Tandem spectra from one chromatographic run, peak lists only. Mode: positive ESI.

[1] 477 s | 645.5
#m/z	abundance
645.5	100
643.5	64
642.4	46
226.9	45
261.1	44
402.3	42
435.3	39
239.0	38
642.8	38
172.2	37
439.2	37
516.5	37
643.8	37
645.4	37

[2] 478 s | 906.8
#m/z	abundance
227.0	100
430.9	47
904.1	43
159.0	37
903.1	35
903.6	34
434.9	23
183.1	22
225.1	22
701.3	21
194.7	20
328.0	20
904.5	20
658.5	20

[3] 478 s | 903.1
#m/z	abundance
903.1	100
227.0	100
362.9	44
727.1	24
159.0	22
177.0	21
175.1	19
604.2	19
402.8	19
288.0	19
379.3	19
903.4	19
498.9	18
210.0	18

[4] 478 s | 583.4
#m/z	abundance
583.4	100
227.0	80
176.0	52
281.1	46
311.3	46
133.1	45
310.3	45
568.3	45
517.4	42
107.1	41
149.5	41
251.1	40
401.2	40
581.3	39

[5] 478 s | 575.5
#m/z	abundance
575.5	100
159.0	22
366.3	21
194.3	20
307.1	19
341.1	19
485.4	19
535.4	19
371.2	19
520.3	18
403.4	17
377.9	17
283.0	16
343.3	16

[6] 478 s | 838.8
#m/z	abundance
227.0	100
837.2	60
837.3	35
839.2	30
159.0	23
362.9	20
369.1	19
517.4	19
227.2	18
308.3	18
216.9	18
393.1	18
294.9	17
430.9	17

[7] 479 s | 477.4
#m/z	abundance
223.1	100
207.1	57
224.1	54
320.2	26
225.1	25
477.4	25
161.1	22
82.5	22
142.9	22
237.1	21
457.3	21
253.1	21
70.8	20
149.0	20

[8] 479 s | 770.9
#m/z	abundance
227.0	100
159.0	26
362.9	21
462.0	18
517.1	17
172.2	16
337.7	16
228.0	15
258.0	14
668.9	14
683.5	14
147.1	14
319.0	14
516.8	14

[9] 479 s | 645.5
#m/z	abundance
645.5	100
645.4	65
435.3	58
371.1	57
643.5	54
159.0	51
172.1	50
643.5	48
643.4	46
643.5	43
393.3	39
282.1	38
642.4	38
645.6	37

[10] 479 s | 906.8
#m/z	abundance
226.9	100
430.9	45
903.1	43
362.9	31
903.6	29
231.4	20
415.0	19
499.9	19
804.2	19
177.1	19
667.9	19
201.1	18
800.7	18
228.0	17

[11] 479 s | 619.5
#m/z	abundance
619.5	100
410.3	91
617.4	76
63.9	71
447.3	68
381.8	67
560.4	67
617.4	66
179.2	65
363.2	65
619.4	65
411.3	63
471.8	63
583.9	63

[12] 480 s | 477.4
#m/z	abundance
207.1	100
223.1	93
216.0	49
347.2	46
167.1	45
208.1	40
86.5	37
205.2	36
351.0	36
477.2	36
224.1	36
88.9	34
365.2	34
466.6	34

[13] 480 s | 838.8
#m/z	abundance
227.0	100
159.0	45
839.2	33
836.3	29
837.2	29
430.9	26
172.2	25
138.1	24
294.9	21
807.6	21
146.6	20
185.1	19
363.1	19
573.4	19

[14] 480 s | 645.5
#m/z	abundance
643.8	100
645.5	85
435.3	79
643.4	59
400.7	57
331.2	49
612.0	48
540.3	47
645.2	47
145.3	46
523.6	46
349.2	45
226.9	43
329.2	43

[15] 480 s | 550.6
#m/z	abundance
550.6	100
223.1	26
141.0	25
297.3	22
475.3	21
181.0	20
262.0	20
290.3	20
396.8	20
550.4	20
547.3	20
207.0	19
115.1	19
193.1	18

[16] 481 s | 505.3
#m/z	abundance
371.2	100
503.4	89
278.2	70
462.4	65
441.4	63
221.6	61
503.3	61
99.1	60
505.3	60
242.1	57
270.0	57
389.2	57
196.1	56
377.2	56

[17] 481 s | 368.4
#m/z	abundance
368.4	100
325.4	27
120.9	25
207.1	24
309.3	24
368.5	24
131.1	24
193.1	23
119.1	22
130.4	21
187.6	21
202.1	20
233.1	20
344.2	20

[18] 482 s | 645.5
#m/z	abundance
435.3	100
645.5	85
643.5	68
643.5	53
372.2	50
643.4	47
560.4	45
437.3	43
641.9	39
305.3	39
416.3	37
227.0	36
364.3	36
643.4	36

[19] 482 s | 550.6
#m/z	abundance
550.6	100
173.2	49
225.0	47
297.2	40
395.9	38
547.8	38
114.5	37
371.3	37
223.1	36
225.1	36
322.9	35
511.2	34
254.0	33
109.2	33

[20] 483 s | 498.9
#m/z	abundance
159.0	100
496.3	52
211.0	47
173.2	43
270.5	39
472.3	38
227.9	37
91.0	36
496.8	36
48.8	35
373.2	34
227.0	34
153.1	33
109.1	32

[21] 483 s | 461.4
#m/z	abundance
459.3	100
223.1	94
459.4	77
161.0	74
237.1	65
289.2	63
144.6	60
62.1	57
143.0	57
122.1	55
275.2	50
320.2	49
142.1	48
249.2	48

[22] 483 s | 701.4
#m/z	abundance
227.0	100
701.4	52
159.0	29
355.1	24
184.1	17
285.0	17
267.0	15
227.9	14
699.5	14
133.1	13
459.3	13
467.3	13
699.5	13
118.5	12

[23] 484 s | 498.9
#m/z	abundance
159.0	100
227.0	39
136.2	32
48.1	29
399.2	27
496.5	27
230.9	26
318.2	26
91.0	24
121.1	24
190.9	23
403.3	23
496.4	23
135.0	22

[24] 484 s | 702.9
#m/z	abundance
227.0	100
159.0	48
355.1	25
366.9	24
701.0	20
221.1	18
150.7	16
279.1	16
653.4	16
700.0	16
226.9	15
363.9	15
402.8	15
430.3	15

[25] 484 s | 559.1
#m/z	abundance
559.1	100
559.4	27
300.1	25
541.4	24
557.4	23
245.2	22
282.9	21
251.1	21
361.6	20
125.1	20
491.2	20
516.3	19
472.4	18
559.5	18

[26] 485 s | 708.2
#m/z	abundance
708.2	100
708.5	91
325.3	50
258.1	49
371.2	49
708.0	46
601.0	44
137.1	43
708.2	42
76.2	41
224.0	40
424.8	40
237.3	39
405.3	39

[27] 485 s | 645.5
#m/z	abundance
645.5	100
643.4	40
645.4	38
227.0	34
645.4	30
435.3	30
403.3	27
159.0	26
586.4	26
137.6	24
436.8	24
585.5	21
642.6	21
379.3	21

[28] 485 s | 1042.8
#m/z	abundance
226.9	100
362.9	30
294.9	27
430.9	27
431.0	23
159.0	22
337.2	22
228.0	22
413.3	21
961.4	21
974.1	20
389.2	19
593.0	19
439.1	19

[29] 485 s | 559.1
#m/z	abundance
559.1	100
559.5	45
557.4	34
259.2	24
357.1	24
179.1	23
557.5	19
559.4	19
169.7	18
386.3	18
325.0	18
288.0	17
302.0	17
193.1	17

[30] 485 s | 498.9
#m/z	abundance
159.0	100
227.0	36
227.0	31
320.9	29
496.3	29
323.9	24
142.9	23
454.4	20
159.0	20
298.8	20
330.4	20
373.3	20
496.3	20
189.1	19

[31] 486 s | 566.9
#m/z	abundance
226.9	100
159.0	66
162.9	28
178.4	25
93.1	24
250.5	24
135.1	23
313.3	22
331.2	22
362.9	21
457.3	21
71.7	21
151.1	21
376.3	21

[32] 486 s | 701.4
#m/z	abundance
701.4	100
227.0	95
159.0	63
687.1	36
699.5	34
698.4	30
699.6	28
639.5	28
267.0	26
159.0	26
227.0	23
253.1	23
282.0	22
307.3	22

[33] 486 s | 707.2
#m/z	abundance
707.5	100
707.2	63
707.5	38
661.4	32
227.0	31
119.1	22
408.9	22
683.8	22
159.0	21
283.0	21
103.7	21
135.1	21
328.6	21
108.1	20

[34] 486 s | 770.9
#m/z	abundance
227.0	100
159.0	44
362.9	18
498.9	18
764.1	17
639.3	16
158.9	15
592.1	15
691.5	15
536.0	15
240.9	14
729.2	14
161.0	14
129.0	14

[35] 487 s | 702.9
#m/z	abundance
227.0	100
159.0	37
91.0	19
362.9	16
131.7	13
216.1	12
323.1	12
347.3	12
496.3	12
666.8	12
700.6	12
267.1	12
447.2	12
314.8	11

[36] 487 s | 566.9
#m/z	abundance
159.0	100
227.0	55
563.4	22
251.1	20
563.8	19
228.0	19
234.1	19
329.3	19
253.1	18
290.8	18
497.3	18
137.1	18
564.4	18
566.6	17

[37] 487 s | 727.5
#m/z	abundance
727.5	100
725.5	18
685.4	16
725.3	16
363.9	15
725.4	14
257.1	13
329.8	13
94.0	13
511.6	12
159.0	11
434.9	11
586.0	11
727.4	11

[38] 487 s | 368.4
#m/z	abundance
368.4	100
169.0	26
179.1	23
164.9	21
175.2	18
330.1	18
160.1	17
237.4	17
255.1	17
351.4	17
282.6	16
237.1	15
327.1	15
324.3	14

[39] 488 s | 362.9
#m/z	abundance
159.0	100
227.0	99
177.1	60
277.2	60
363.2	58
135.1	54
196.3	54
360.4	49
243.0	47
336.2	45
161.0	44
150.1	43
179.2	43
169.0	42

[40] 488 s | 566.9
#m/z	abundance
227.0	100
159.0	75
563.4	37
231.0	33
91.0	30
235.1	30
400.3	29
336.2	28
378.3	28
103.0	27
389.3	26
444.2	26
251.1	26
565.3	26

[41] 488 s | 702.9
#m/z	abundance
227.0	100
159.0	73
120.6	29
161.0	29
355.1	28
702.8	28
163.1	27
700.0	26
230.9	25
703.1	24
513.5	24
596.5	24
671.0	24
701.0	24

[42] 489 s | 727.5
#m/z	abundance
727.5	100
685.4	21
725.6	17
724.5	15
487.4	14
689.4	14
238.3	14
668.1	14
349.2	13
429.3	13
262.0	13
727.8	13
727.4	12
172.1	12

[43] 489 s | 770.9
#m/z	abundance
227.0	100
362.9	19
225.0	16
389.1	16
637.6	15
228.0	14
744.8	13
227.3	13
429.4	13
430.9	13
345.2	12
422.3	12
160.0	12
290.0	12

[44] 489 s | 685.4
#m/z	abundance
685.4	100
222.9	52
311.3	52
561.3	46
683.4	44
136.1	43
683.5	43
685.5	41
162.9	40
399.4	40
664.4	40
682.5	40
512.4	38
446.4	38

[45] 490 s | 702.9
#m/z	abundance
226.9	100
159.0	56
91.7	29
453.6	28
536.9	27
351.2	26
81.8	26
144.7	25
702.5	24
486.6	24
703.2	24
357.2	23
398.8	23
99.5	21

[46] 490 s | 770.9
#m/z	abundance
159.0	100
227.0	79
362.9	47
534.9	43
768.4	42
366.9	38
459.3	38
71.4	35
163.0	33
428.4	33
228.5	32
639.8	32
543.4	30
95.5	28

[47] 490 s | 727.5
#m/z	abundance
727.5	100
685.4	36
184.9	36
724.4	27
226.9	27
725.6	27
727.6	24
686.5	20
233.2	20
86.0	18
277.0	18
536.9	17
419.3	17
286.0	17

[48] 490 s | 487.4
#m/z	abundance
487.4	100
487.3	46
205.1	35
485.4	34
222.9	33
208.1	33
356.9	33
363.2	33
484.4	32
473.4	31
237.1	31
137.1	30
225.1	30
248.8	30

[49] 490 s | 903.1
#m/z	abundance
226.9	100
903.1	74
901.3	26
430.9	26
362.9	23
517.1	23
331.2	22
281.0	21
289.9	21
837.2	21
99.0	21
245.9	21
362.9	21
444.3	21

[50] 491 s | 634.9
#m/z	abundance
159.0	100
226.9	96
632.1	30
634.5	30
609.7	30
631.5	29
634.9	29
569.5	29
107.0	27
277.2	27
407.0	27
610.4	25
283.3	24
371.2	24

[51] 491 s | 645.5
#m/z	abundance
645.5	100
643.4	46
435.3	32
305.5	25
619.8	19
247.1	19
57.1	19
234.1	19
643.5	19
643.7	17
175.1	17
320.1	17
422.6	17
445.3	17

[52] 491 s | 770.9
#m/z	abundance
227.0	100
159.0	41
149.0	23
198.1	18
161.0	17
363.0	15
438.3	15
133.6	14
417.3	14
466.8	14
768.0	14
329.3	13
377.2	13
115.1	13

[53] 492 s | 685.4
#m/z	abundance
685.4	100
683.5	75
685.6	75
683.4	69
682.5	58
351.2	57
485.4	49
97.9	48
259.2	47
533.2	47
683.6	44
321.2	43
108.0	42
171.1	42

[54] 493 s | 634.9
#m/z	abundance
159.0	100
226.9	77
310.3	59
634.9	42
58.2	41
329.1	41
333.2	38
351.2	37
633.2	35
573.5	34
475.3	32
153.1	32
253.1	31
267.2	31

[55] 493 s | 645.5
#m/z	abundance
645.5	100
645.4	47
436.3	36
642.4	34
643.5	34
645.4	32
643.8	29
207.1	28
577.3	27
645.7	27
431.8	27
379.2	26
183.1	25
246.2	25

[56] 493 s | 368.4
#m/z	abundance
368.4	100
169.0	34
185.2	32
209.8	32
251.1	29
301.2	28
168.2	26
368.3	25
184.9	24
347.2	24
193.1	23
252.2	23
338.3	23
350.2	21

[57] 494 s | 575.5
#m/z	abundance
575.5	100
573.4	74
573.5	54
301.2	48
575.4	44
575.4	39
181.1	28
118.8	28
517.4	28
283.0	25
302.2	25
334.3	25
372.2	25
489.5	25

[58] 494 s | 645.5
#m/z	abundance
645.5	100
643.5	45
643.4	35
612.4	28
642.4	26
645.6	24
435.3	24
645.4	23
473.3	21
624.1	20
238.2	20
445.3	19
547.4	19
436.3	19

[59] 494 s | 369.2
#m/z	abundance
369.4	100
255.1	78
369.2	62
242.0	56
170.0	55
369.3	50
301.2	44
55.9	43
91.0	41
311.1	41
151.1	37
367.4	37
237.1	35
285.1	35

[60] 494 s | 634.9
#m/z	abundance
227.0	100
159.0	59
630.7	30
335.2	27
437.3	26
311.3	24
282.2	23
635.1	23
199.0	23
193.1	22
209.1	22
347.2	22
289.7	22
340.2	21

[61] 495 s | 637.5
#m/z	abundance
637.5	100
310.3	61
301.2	46
159.0	44
283.3	35
311.3	35
634.9	32
635.4	25
381.3	24
610.7	23
284.3	22
314.0	22
633.9	22
635.4	21

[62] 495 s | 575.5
#m/z	abundance
575.5	100
573.5	24
573.4	23
445.3	19
159.0	17
256.4	17
227.0	16
575.4	16
375.2	16
518.2	16
375.3	16
391.3	16
559.2	16
573.2	16

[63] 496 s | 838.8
#m/z	abundance
227.0	100
430.9	34
159.0	19
362.9	16
837.2	15
835.3	14
535.0	12
545.4	11
727.3	11
836.5	11
839.2	11
92.1	10
207.1	10
301.2	10

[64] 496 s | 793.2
#m/z	abundance
793.2	100
793.1	75
227.0	59
791.3	46
793.3	45
487.3	43
159.0	41
277.2	39
515.4	38
793.5	37
760.5	36
247.2	35
429.3	35
255.2	34

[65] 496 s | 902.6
#m/z	abundance
902.6	100
227.0	94
701.0	39
430.9	37
171.2	28
477.1	26
653.1	25
228.0	24
639.4	23
728.8	23
743.6	22
134.1	22
411.3	22
893.2	22

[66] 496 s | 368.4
#m/z	abundance
368.4	100
354.2	31
95.7	24
293.2	24
368.2	24
365.3	23
323.2	23
177.1	22
224.4	21
153.9	21
184.9	21
325.3	21
324.3	19
222.1	19

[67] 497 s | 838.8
#m/z	abundance
226.9	100
362.9	30
836.3	19
159.0	18
301.2	18
430.9	18
172.2	17
839.2	15
835.3	15
125.7	14
434.4	13
381.2	13
836.5	13
837.3	12

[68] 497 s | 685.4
#m/z	abundance
685.4	100
682.6	84
683.5	63
685.6	60
682.5	52
586.4	46
557.4	43
343.2	41
606.2	41
121.0	40
471.3	40
503.4	40
291.1	39
619.5	39

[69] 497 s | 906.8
#m/z	abundance
227.0	100
159.0	41
903.6	37
904.1	37
904.6	28
902.6	27
159.8	19
437.2	19
741.1	18
472.4	18
903.1	18
542.9	17
611.1	16
107.0	16

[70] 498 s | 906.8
#m/z	abundance
227.0	100
159.0	94
362.9	69
904.1	54
903.1	52
903.6	50
223.1	45
430.9	41
295.0	30
705.7	26
152.1	26
746.3	26
835.3	25
905.1	25

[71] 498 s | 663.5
#m/z	abundance
663.5	100
660.3	74
159.0	42
661.5	41
663.4	40
52.1	38
309.2	37
173.2	35
257.1	34
292.9	33
340.4	33
561.5	33
496.3	31
422.9	30

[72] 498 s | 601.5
#m/z	abundance
601.5	100
227.0	42
601.5	42
599.5	39
599.5	39
598.6	30
535.8	29
422.2	27
266.0	26
597.9	26
67.5	25
467.8	25
519.6	24
599.3	24

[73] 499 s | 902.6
#m/z	abundance
226.9	100
902.6	86
159.0	45
498.9	36
902.3	33
606.8	31
694.4	31
227.0	30
74.9	29
362.9	29
299.1	26
251.2	25
497.3	25
593.8	25

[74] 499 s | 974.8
#m/z	abundance
430.9	100
227.0	78
159.0	67
975.2	67
362.9	67
135.0	65
447.9	49
972.2	47
832.0	43
565.4	41
684.8	41
704.2	40
975.1	40
474.4	39

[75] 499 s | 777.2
#m/z	abundance
777.2	100
227.0	90
777.6	62
375.3	61
371.1	60
269.1	55
279.1	54
240.9	53
362.9	53
133.1	50
700.5	50
774.6	50
777.6	50
531.0	49

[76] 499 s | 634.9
#m/z	abundance
226.9	100
159.0	84
634.9	29
216.6	23
634.6	23
237.1	21
311.3	20
329.2	20
235.1	20
202.2	19
353.2	19
634.5	19
249.2	18
133.0	18

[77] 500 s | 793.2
#m/z	abundance
793.1	100
793.2	75
791.3	57
294.2	53
410.1	52
793.5	51
271.0	48
112.1	47
159.0	47
793.1	47
793.4	47
445.4	46
96.6	45
227.0	45

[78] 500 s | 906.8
#m/z	abundance
227.0	100
903.1	43
362.9	39
903.1	30
430.9	21
903.6	19
637.0	18
905.1	18
374.3	17
76.1	17
359.0	17
73.1	16
904.6	16
291.2	15

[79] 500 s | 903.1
#m/z	abundance
903.1	100
226.9	86
362.9	61
901.6	53
286.1	32
430.9	30
226.9	29
159.0	29
295.1	28
461.2	26
572.0	24
873.6	24
141.8	23
746.5	23

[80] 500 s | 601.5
#m/z	abundance
601.5	100
601.4	43
598.4	38
119.9	36
376.9	36
411.5	35
599.6	34
191.1	34
63.6	32
327.9	31
516.4	31
519.4	31
599.4	31
297.2	30

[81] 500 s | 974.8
#m/z	abundance
430.9	100
227.0	85
159.0	55
975.1	44
362.9	43
914.4	43
342.0	43
972.2	41
95.0	40
303.0	37
91.0	37
133.0	37
970.3	37
173.2	35

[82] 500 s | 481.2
#m/z	abundance
481.2	100
478.3	45
123.1	34
307.2	32
73.5	30
151.2	30
67.5	29
133.0	28
162.9	28
68.2	27
337.2	27
132.4	26
442.9	26
466.4	26

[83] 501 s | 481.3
#m/z	abundance
481.2	100
425.2	16
208.1	15
449.6	15
275.1	14
137.1	14
145.9	14
107.1	14
345.2	13
115.1	13
115.7	12
213.1	12
64.7	12
398.9	12

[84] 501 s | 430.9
#m/z	abundance
159.0	100
429.3	68
179.1	54
136.1	51
203.1	48
375.4	46
151.0	44
317.1	44
429.3	44
431.2	44
215.1	43
300.3	43
371.3	43
135.0	42

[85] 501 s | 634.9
#m/z	abundance
226.9	100
159.0	66
310.3	40
632.4	30
631.5	26
309.3	22
157.2	21
505.3	21
569.4	21
303.3	19
412.3	19
434.9	18
123.1	18
402.9	17

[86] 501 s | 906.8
#m/z	abundance
226.9	100
903.1	65
362.9	55
430.9	47
904.1	46
294.9	41
903.6	39
371.2	30
583.5	28
158.1	27
225.0	27
415.3	27
226.8	26
184.9	26

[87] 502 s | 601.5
#m/z	abundance
601.5	100
599.5	55
468.8	55
599.5	53
73.5	52
159.0	51
500.7	51
404.2	49
516.4	45
285.0	42
601.4	42
309.3	38
165.1	38
214.0	37

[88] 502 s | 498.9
#m/z	abundance
159.0	100
227.0	40
130.2	38
343.2	34
124.1	34
497.3	32
56.6	31
253.1	31
464.4	31
109.1	31
426.5	31
432.3	31
496.4	31
162.9	30

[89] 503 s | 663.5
#m/z	abundance
663.5	100
159.0	45
311.3	45
661.5	40
514.4	35
163.2	34
661.5	34
215.3	33
91.0	31
149.1	30
165.5	30
179.6	29
295.1	29
160.1	28

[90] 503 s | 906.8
#m/z	abundance
227.0	100
159.0	68
362.9	46
430.9	33
903.6	31
382.3	27
225.0	26
904.2	25
364.9	22
902.6	22
268.1	19
463.3	19
227.4	18
290.1	18

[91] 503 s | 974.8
#m/z	abundance
227.0	100
430.9	28
362.9	27
838.9	19
975.1	19
973.2	17
108.1	16
752.0	15
101.9	15
301.2	15
255.1	14
502.9	14
515.2	13
727.5	13

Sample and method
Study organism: Actinomyces
MS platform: maXis
Study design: Fractions of extracts from 39 marine-derived actinomycete bacterial strains were analysed by LC-MS for natural product discovery. Solvent blanks are interspersed between samples. No experimental comparison is designed.
Data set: ICBG Stuffs Upload
Tags: proteomics
MassIVE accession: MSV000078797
